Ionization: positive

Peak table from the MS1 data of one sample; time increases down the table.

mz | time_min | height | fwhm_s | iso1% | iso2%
530.841 | 17.22 | 4.8e1 | 4 | - | -
537.524 | 17.22 | 1.1e2 | 9 | - | -
700.678 | 17.22 | 1.0e2 | 14 | - | -
495.475 | 17.22 | 4.6e1 | 5 | - | -
546.509 | 17.23 | 1.2e2 | 7 | - | -
716.710 | 17.23 | 9.6e1 | 6 | - | -
558.512 | 17.23 | 8.8e1 | 5 | - | -
553.557 | 17.24 | 1.1e2 | 5 | - | -
675.673 | 17.24 | 9.9e1 | 11 | - | -
469.939 | 17.24 | 6.5e1 | 5 | - | -
743.743 | 17.24 | 3.2e1 | 5 | - | -
684.656 | 17.25 | 1.1e2 | 5 | - | -
732.741 | 17.25 | 7.7e1 | 5 | - | -
584.597 | 17.26 | 1.2e2 | 3 | - | -
698.672 | 17.26 | 8.7e1 | 4 | - | -
482.480 | 17.26 | 7.1e1 | 11 | - | -
1006.789 | 17.26 | 4.1e1 | 5 | - | -
531.405 | 17.27 | 9.2e1 | 4 | - | -
687.676 | 17.27 | 9.0e1 | 8 | - | -
355.287 | 17.27 | 7.4e1 | 6 | - | -
683.635 | 17.27 | 6.2e1 | 4 | - | -
728.711 | 17.28 | 7.5e1 | 4 | - | -
498.506 | 17.28 | 8.7e1 | 3 | - | -
525.519 | 17.28 | 8.4e1 | 7 | - | -
651.663 | 17.29 | 1.1e2 | 5 | - | -
643.599 | 17.29 | 9.7e1 | 4 | - | -
422.335 | 17.29 | 9.1e1 | 6 | - | -
772.762 | 17.29 | 3.7e1 | 6 | - | -
670.632 | 17.31 | 9.8e1 | 3 | - | -
422.344 | 17.31 | 8.3e1 | 7 | - | -
722.739 | 17.31 | 7.6e1 | 6 | - | -
802.803 | 17.32 | 7.8e1 | 5 | - | -
492.465 | 17.32 | 6.1e1 | 9 | - | -
615.568 | 17.33 | 1.0e2 | 11 | - | -
730.730 | 17.33 | 7.7e1 | 7 | - | -
809.864 | 17.33 | 4.5e1 | 5 | - | -
773.841 | 17.33 | 3.5e1 | 4 | - | -
464.436 | 17.34 | 4.1e1 | 4 | - | -
569.579 | 17.35 | 1.0e2 | 7 | - | -
472.525 | 17.35 | 2.0e1 | 4 | - | -
129.991 | 17.36 | 6.1e1 | 10 | - | -
519.455 | 17.36 | 5.1e1 | 4 | - | -
506.483 | 17.37 | 9.2e1 | 4 | - | -
518.484 | 17.37 | 6.8e1 | 7 | - | -
144.988 | 17.38 | 7.7e1 | 19 | - | -
726.683 | 17.38 | 7.2e1 | 4 | - | -
504.452 | 17.38 | 6.6e1 | 7 | - | -
265.970 | 17.39 | 1.2e2 | 5 | - | -
603.557 | 17.39 | 1.1e2 | 5 | - | -
532.474 | 17.39 | 8.9e1 | 4 | - | -
527.547 | 17.39 | 6.6e1 | 8 | - | -
493.453 | 17.39 | 4.4e1 | 7 | - | -
741.893 | 17.39 | 6.3e1 | 5 | - | -
667.683 | 17.40 | 9.8e1 | 9 | - | -
702.673 | 17.40 | 9.1e1 | 7 | - | -
715.690 | 17.40 | 7.2e1 | 2 | - | -
541.576 | 17.40 | 6.6e1 | 5 | - | -
521.483 | 17.41 | 7.4e1 | 4 | - | -
507.449 | 17.42 | 3.4e1 | 4 | - | -
102.087 | 17.42 | 3.3e1 | 6 | - | -
739.703 | 17.42 | 3.3e1 | 4 | - | -
601.542 | 17.43 | 1.1e2 | 10 | - | -
906.837 | 17.43 | 7.4e1 | 5 | - | -
701.660 | 17.43 | 7.1e1 | 5 | - | -
665.686 | 17.44 | 1.1e2 | 6 | - | -
506.473 | 17.44 | 7.3e1 | 4 | - | -
698.640 | 17.44 | 6.9e1 | 4 | - | -
600.560 | 17.44 | 1.2e2 | 13 | - | -
587.528 | 17.44 | 8.6e1 | 7 | - | -
532.496 | 17.44 | 8.0e1 | 5 | - | -
1110.717 | 17.44 | 3.7e1 | 3 | - | -
661.641 | 17.45 | 1.1e2 | 3 | - | -
523.506 | 17.45 | 7.3e1 | 4 | - | -
1006.763 | 17.45 | 3.6e1 | 4 | - | -
700.679 | 17.46 | 1.1e2 | 5 | - | -
520.491 | 17.46 | 1.1e2 | 14 | - | -
515.426 | 17.46 | 4.8e1 | 5 | - | -
494.484 | 17.48 | 7.8e1 | 3 | - | -
511.498 | 17.48 | 5.6e1 | 4 | - | -
512.521 | 17.49 | 1.1e2 | 7 | - | -
561.502 | 17.49 | 9.6e1 | 6 | - | -
735.767 | 17.49 | 4.4e1 | 3 | - | -
533.482 | 17.50 | 7.1e1 | 6 | - | -
686.652 | 17.50 | 1.2e2 | 10 | - | -
546.506 | 17.50 | 1.1e2 | 11 | - | -
563.546 | 17.50 | 1.1e2 | 9 | - | -
496.490 | 17.50 | 9.7e1 | 3 | - | -
714.697 | 17.50 | 8.4e1 | 4 | - | -
520.495 | 17.51 | 1.1e2 | 5 | - | -
639.640 | 17.51 | 1.0e2 | 4 | - | -
698.676 | 17.51 | 8.0e1 | 6 | - | -
637.639 | 17.52 | 1.2e2 | 4 | - | -
609.630 | 17.52 | 1.2e2 | 4 | - | -
504.460 | 17.52 | 6.1e1 | 6 | - | -
531.444 | 17.53 | 7.5e1 | 3 | - | -
341.259 | 17.53 | 2.3e1 | 5 | - | -
611.624 | 17.54 | 1.1e2 | 8 | - | -
589.536 | 17.54 | 9.4e1 | 6 | - | -
561.518 | 17.54 | 8.7e1 | 3 | - | -
547.509 | 17.54 | 8.1e1 | 6 | - | -
544.496 | 17.54 | 7.3e1 | 14 | - | -
1013.846 | 17.54 | 4.9e1 | 6 | - | -
129.992 | 17.54 | 4.3e1 | 7 | - | -
614.576 | 17.55 | 1.2e2 | 3 | - | -
575.536 | 17.55 | 9.1e1 | 3 | - | -
603.543 | 17.55 | 8.7e1 | 4 | - | -
683.662 | 17.55 | 5.9e1 | 6 | - | -
496.498 | 17.55 | 8.6e1 | 4 | - | -
523.503 | 17.55 | 8.4e1 | 7 | - | -
717.687 | 17.55 | 6.4e1 | 7 | - | -
671.648 | 17.56 | 7.6e1 | 5 | - | -
747.718 | 17.56 | 3.8e1 | 5 | - | -
656.617 | 17.57 | 1.2e2 | 4 | - | -
645.602 | 17.57 | 1.0e2 | 4 | - | -
558.483 | 17.57 | 6.9e1 | 5 | - | -
716.699 | 17.57 | 6.6e1 | 5 | - | -
684.633 | 17.58 | 8.1e1 | 4 | - | -
667.631 | 17.58 | 6.4e1 | 5 | - | -
514.534 | 17.59 | 6.2e1 | 4 | - | -
443.344 | 17.59 | 3.7e1 | 6 | - | -
530.462 | 17.60 | 3.8e1 | 4 | - | -
509.487 | 17.61 | 4.0e1 | 4 | - | -
413.283 | 17.61 | 6.8e1 | 6 | - | -
938.791 | 17.61 | 6.3e1 | 4 | - | -
709.682 | 17.62 | 4.2e1 | 6 | - | -
584.599 | 17.63 | 7.0e1 | 6 | - | -
565.540 | 17.65 | 9.2e1 | 3 | - | -
146.989 | 17.65 | 4.4e1 | 5 | - | -
1013.816 | 17.66 | 9.7e1 | 4 | - | -
601.559 | 17.66 | 8.0e1 | 7 | - | -
802.813 | 17.66 | 7.4e1 | 10 | - | -
663.502 | 17.66 | 3.9e1 | 5 | - | -
637.643 | 17.66 | 1.1e2 | 6 | - | -
532.501 | 17.66 | 6.9e1 | 6 | - | -
544.511 | 17.66 | 4.7e1 | 5 | - | -
265.960 | 17.67 | 8.2e1 | 3 | - | -
642.592 | 17.68 | 8.7e1 | 6 | - | -
1112.799 | 17.68 | 3.1e1 | 2 | - | -
469.930 | 17.69 | 7.7e1 | 4 | - | -
804.832 | 17.69 | 4.8e1 | 7 | - | -
406.335 | 17.69 | 4.2e1 | 4 | - | -
1348.747 | 17.69 | 4.1e1 | 5 | - | -
294.949 | 17.69 | 3.9e1 | 3 | - | -
605.910 | 17.71 | 8.3e1 | 4 | - | -
655.605 | 17.71 | 6.4e1 | 4 | - | -
524.519 | 17.72 | 1.2e2 | 8 | - | -
656.608 | 17.72 | 1.1e2 | 5 | - | -
567.573 | 17.72 | 1.0e2 | 4 | - | -
603.558 | 17.72 | 1.2e2 | 7 | - | -
560.527 | 17.72 | 1.1e2 | 4 | - | -
551.531 | 17.72 | 8.8e1 | 4 | - | -
975.845 | 17.72 | 7.4e1 | 3 | - | -
720.727 | 17.73 | 6.9e1 | 6 | - | -
521.485 | 17.73 | 6.5e1 | 2 | - | -
717.702 | 17.73 | 5.7e1 | 5 | - | -
555.630 | 17.73 | 3.6e1 | 5 | - | -
129.996 | 17.73 | 3.5e1 | 4 | - | -
633.613 | 17.74 | 1.1e2 | 5 | - | -
700.654 | 17.74 | 8.3e1 | 7 | - | -
808.826 | 17.74 | 3.4e1 | 3 | - | -
597.598 | 17.75 | 1.2e2 | 5 | - | -
639.635 | 17.75 | 9.2e1 | 4 | - | -
518.477 | 17.75 | 5.9e1 | 3 | - | -
588.567 | 17.77 | 1.2e2 | 5 | - | -
534.506 | 17.77 | 1.1e2 | 4 | - | -
741.901 | 17.77 | 8.3e1 | 4 | - | -
558.505 | 17.77 | 7.8e1 | 10 | - | -
687.659 | 17.77 | 7.5e1 | 4 | - | -
401.945 | 17.77 | 5.8e1 | 3 | - | -
629.573 | 17.77 | 9.5e1 | 3 | - | -
809.864 | 17.77 | 8.7e1 | 2 | - | -
536.884 | 17.77 | 3.0e1 | 4 | - | -
144.989 | 17.78 | 9.3e1 | 9 | - | -
449.795 | 17.82 | 7.5e1 | 3 | - | -
196.000 | 17.83 | 5.5e1 | 3 | - | -
165.993 | 17.83 | 5.1e1 | 5 | - | -
142.968 | 17.84 | 1.2e2 | 7 | - | -
136.465 | 17.85 | 1.9e1 | 3 | - | -
156.976 | 17.87 | 7.8e1 | 8 | - | -
363.791 | 17.87 | 4.1e1 | 4 | - | -
127.459 | 17.87 | 2.4e1 | 4 | - | -
328.896 | 17.88 | 9.0e1 | 5 | - | -
246.867 | 17.88 | 5.0e1 | 4 | - | -
112.966 | 17.88 | 3.7e1 | 4 | - | -
174.962 | 17.88 | 9.9e1 | 4 | - | -
110.523 | 17.88 | 9.2e1 | 7 | - | -
111.980 | 17.89 | 5.5e1 | 3 | - | -
114.973 | 17.89 | 4.6e1 | 3 | - | -
156.970 | 17.90 | 8.1e1 | 4 | - | -
133.931 | 17.90 | 6.0e1 | 4 | - | -
109.026 | 17.90 | 4.9e1 | 4 | - | -
453.781 | 17.90 | 2.9e1 | 5 | - | -
275.892 | 17.91 | 1.2e2 | 5 | - | -
115.968 | 17.91 | 2.0e1 | 4 | - | -
156.008 | 17.93 | 1.4e1 | 4 | - | -
420.777 | 17.94 | 1.9e1 | 4 | - | -
386.840 | 17.95 | 1.1e2 | 9 | - | -
172.000 | 17.95 | 1.0e2 | 6 | - | -
484.802 | 17.95 | 6.7e1 | 5 | - | -
601.726 | 17.95 | 1.5e1 | 4 | - | -
